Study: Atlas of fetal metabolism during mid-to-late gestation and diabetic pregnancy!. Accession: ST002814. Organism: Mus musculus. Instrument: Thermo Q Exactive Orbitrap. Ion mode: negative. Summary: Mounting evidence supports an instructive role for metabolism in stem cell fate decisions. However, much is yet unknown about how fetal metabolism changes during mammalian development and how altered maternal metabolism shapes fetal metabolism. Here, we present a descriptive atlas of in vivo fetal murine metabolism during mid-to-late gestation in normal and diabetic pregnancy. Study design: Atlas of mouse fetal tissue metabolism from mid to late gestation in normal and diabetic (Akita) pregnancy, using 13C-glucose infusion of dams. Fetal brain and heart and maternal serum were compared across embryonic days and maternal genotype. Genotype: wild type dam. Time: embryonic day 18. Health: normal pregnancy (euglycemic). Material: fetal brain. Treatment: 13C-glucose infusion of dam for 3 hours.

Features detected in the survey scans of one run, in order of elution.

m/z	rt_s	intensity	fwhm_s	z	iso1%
94.9812	642	1.7e4	47	-	-
236.1716	642	1.6e4	147	-	-
240.9749	642	1.5e4	17	-	-
193.9986	642	1.4e4	20	-	-
485.9785	642	1.4e4	14	-	-
228.9732	642	1.4e4	20	-	-
228.2028	642	1.2e4	20	-	-
580.9331	642	1.1e4	14	-	-
169.1208	642	1.1e4	27	-	-
191.9836	642	1.1e4	17	-	-
294.9911	645	1.9e5	24	1	34
87.0067	645	1.1e5	34	-	-
212.9871	645	1.0e5	24	-	-
230.9976	645	1.0e5	24	-	-
212.9995	645	9.5e4	24	-	-
604.0651	645	8.4e4	20	1	46
366.0235	645	7.0e4	20	-	-
182.8957	645	4.8e4	38	-	-
293.9950	645	4.5e4	27	1	25
215.0066	645	4.0e4	27	-	-
114.0167	645	3.8e4	24	-	-
233.0044	645	3.5e4	24	-	-
310.9759	645	3.3e4	24	-	-
232.0010	645	3.2e4	20	-	-
213.9907	645	3.2e4	24	-	-
214.0028	645	3.1e4	24	-	-
607.0747	645	3.1e4	17	-	-
214.9939	645	2.9e4	17	-	-
88.0099	645	2.7e4	27	-	-
310.9648	645	2.3e4	20	-	-
610.0851	645	2.3e4	17	-	-
246.9751	645	2.1e4	20	-	-
217.0135	645	2.0e4	24	-	-
332.9576	645	1.7e4	34	-	-
561.9703	645	1.6e4	17	-	-
232.9953	645	1.5e4	20	-	-
235.9850	645	1.4e4	27	-	-
236.9882	645	1.3e4	20	-	-
96.9782	645	1.3e4	82	-	-
184.8915	645	1.1e4	27	-	-
163.0592	645	1.1e4	92	-	-
146.9853	645	1.1e4	33	-	-
183.1005	645	1.1e4	24	-	-
190.9905	649	1.1e5	20	-	-
262.0548	649	1.1e5	17	-	-
182.9536	649	1.0e5	73	-	-
182.9544	649	9.7e4	55	-	-
192.9966	649	4.0e4	24	-	-
234.9816	649	3.9e4	27	-	-
191.9935	649	3.8e4	17	-	-
184.9507	649	3.5e4	82	-	-
252.9797	649	2.7e4	27	-	-
298.0010	649	2.4e4	24	-	-
190.9965	649	2.0e4	20	-	-
127.0744	649	1.7e4	479	-	-
312.9826	649	1.5e4	17	-	-
311.9797	649	1.4e4	17	-	-
144.1089	649	1.3e4	136	-	-
171.1200	649	1.1e4	40	-	-
182.5075	649	1.1e4	13	-	-
210.0783	649	1.0e4	58	-	-
404.1278	652	5.6e4	17	-	-
182.9473	652	3.7e4	27	-	-
191.0367	652	3.6e4	27	-	-
193.0066	652	1.6e4	31	-	-
220.8976	652	1.2e4	79	-	-
175.0227	656	1.1e5	31	-	-
205.0330	656	9.0e4	17	-	-
341.9959	656	7.5e4	31	-	-
345.0060	656	6.8e4	28	-	-
182.9447	656	3.7e4	48	-	-
191.0001	656	3.5e4	24	-	-
342.9992	656	3.1e4	24	-	-
252.9222	656	2.2e4	102	-	-
244.0443	656	2.1e4	21	-	-
526.9230	656	1.7e4	24	-	-
344.0025	656	1.7e4	34	-	-
296.1702	656	1.4e4	14	-	-
361.9713	656	1.3e4	41	-	-
184.9423	656	1.3e4	31	-	-
458.9443	656	1.3e4	24	-	-
259.9686	656	1.2e4	116	-	-
363.9780	656	1.2e4	14	-	-
94.9693	656	1.1e4	17	-	-
237.0972	656	1.1e4	17	-	-
481.9732	659	2.0e5	27	1	12
249.1430	659	1.0e5	24	-	-
251.4676	659	8.8e4	31	-	-
128.0696	659	5.2e4	24	-	-
503.9406	659	4.8e4	27	-	-
525.0148	659	3.9e4	17	-	-
187.1430	659	2.9e4	17	-	-
260.4729	659	2.0e4	27	-	-
99.0067	659	1.4e4	62	-	-
184.9519	662	3.0e4	21	-	-
238.9082	662	2.2e4	79	-	-
326.0578	662	1.9e4	17	-	-
525.9225	662	1.7e4	14	-	-
211.1042	662	1.3e4	21	-	-
201.9840	662	1.1e4	76	-	-
366.9879	662	1.1e4	24	-	-
304.0585	666	2.0e5	21	-	-
370.0175	666	4.9e4	24	-	-
189.1225	666	4.6e4	21	-	-
248.0213	666	4.1e4	31	-	-
484.0448	666	2.7e4	17	-	-
286.0656	666	1.9e4	14	-	-
338.0459	666	1.8e4	28	-	-
204.0311	666	1.6e4	24	-	-
462.0631	669	1.5e5	17	1	39
230.5276	669	9.0e4	17	2	33
422.0843	669	8.3e4	17	1	19
184.9511	669	3.2e4	111	-	-
231.5311	669	2.2e4	21	-	-
251.9683	669	1.7e4	38	-	-
254.0132	669	1.3e4	45	-	-
131.0805	673	1.7e5	24	1	8
196.9266	673	2.9e4	93	-	-
305.0456	673	2.5e4	28	-	-
251.0392	673	2.5e4	34	-	-
171.0728	673	1.9e4	21	-	-
116.9808	673	1.7e4	24	-	-
161.0069	673	1.7e4	14	-	-
161.0911	673	1.5e4	17	-	-
189.0711	673	1.4e4	24	-	-
386.0307	673	1.2e4	14	-	-
94.9755	673	1.1e4	83	-	-
182.9335	676	1.2e5	31	-	-
118.9495	676	7.8e4	129	-	-
136.9475	676	3.6e4	123	-	-
432.1223	676	2.9e4	21	-	-
328.0558	676	2.3e4	113	-	-
260.8902	676	1.8e4	90	-	-
187.0951	676	1.0e4	24	-	-
158.9418	680	8.2e4	110	-	-
235.9515	680	6.0e4	55	-	-
320.9756	680	2.4e4	17	-	-
313.9284	680	1.5e4	45	-	-
237.8691	683	2.0e5	24	-	-
234.8701	683	1.8e5	24	-	-
239.8693	683	1.2e5	24	-	-
236.8683	683	1.1e5	24	-	-
182.9887	683	1.1e5	59	-	-
242.8707	683	1.1e5	28	-	-
162.8912	683	6.4e4	32	-	-
160.8904	683	5.0e4	28	-	-
318.8456	683	4.6e4	28	-	-
159.8917	683	4.4e4	24	-	-
156.8927	683	3.8e4	28	-	-
164.8932	683	2.9e4	24	-	-
161.8918	683	2.8e4	28	-	-
312.8468	683	2.4e4	31	-	-
314.8451	683	2.1e4	28	-	-
158.8910	683	2.1e4	28	-	-
320.8482	683	1.9e4	21	-	-
317.8458	683	1.9e4	24	-	-
241.8681	683	1.7e4	21	-	-
262.8508	683	1.2e4	21	-	-
302.0494	687	6.2e4	21	-	-
136.9600	687	4.2e4	142	-	-
286.0110	687	3.5e4	113	-	-
316.8448	687	3.2e4	32	-	-
315.8458	687	3.0e4	24	-	-
152.9248	687	2.6e4	123	-	-
411.0864	687	2.5e4	59	-	-
208.9327	687	1.5e4	73	-	-
167.9421	687	1.4e4	96	-	-
360.9679	690	5.7e4	59	-	-
168.9888	690	4.1e4	25	-	-
404.1278	690	2.8e4	18	-	-
182.9953	690	2.3e4	52	-	-
382.9497	690	1.4e4	28	-	-
579.0222	694	1.9e5	21	1	26
173.0069	694	1.3e5	18	-	-
601.0051	694	2.7e4	21	-	-
237.0053	694	2.6e4	14	-	-
582.0320	694	1.9e4	18	-	-
585.0421	694	1.5e4	14	-	-
182.9801	697	2.7e4	14	-	-
497.0614	697	2.3e4	14	-	-
187.1183	697	1.7e4	25	-	-
170.0801	697	1.6e4	507	-	-
131.0693	697	1.2e4	180	-	-
521.9790	701	1.6e5	34	1	13
159.1117	701	1.1e5	24	-	-
543.9467	701	1.1e5	34	1	27
279.0706	701	2.7e4	24	-	-
199.1040	701	2.0e4	24	-	-
137.0335	701	1.1e4	120	-	-
271.4708	704	4.5e4	28	2	28
182.9293	704	4.4e4	69	-	-
243.0942	704	1.9e4	21	-	-
273.8890	704	1.5e4	49	-	-
158.9738	704	1.5e4	83	-	-
333.0765	704	1.1e4	17	-	-
206.0446	708	8.2e4	107	-	-
182.9434	708	4.0e4	45	-	-
565.9280	708	1.9e4	38	-	-
240.8877	708	1.6e4	86	-	-
184.9762	708	1.3e4	42	-	-
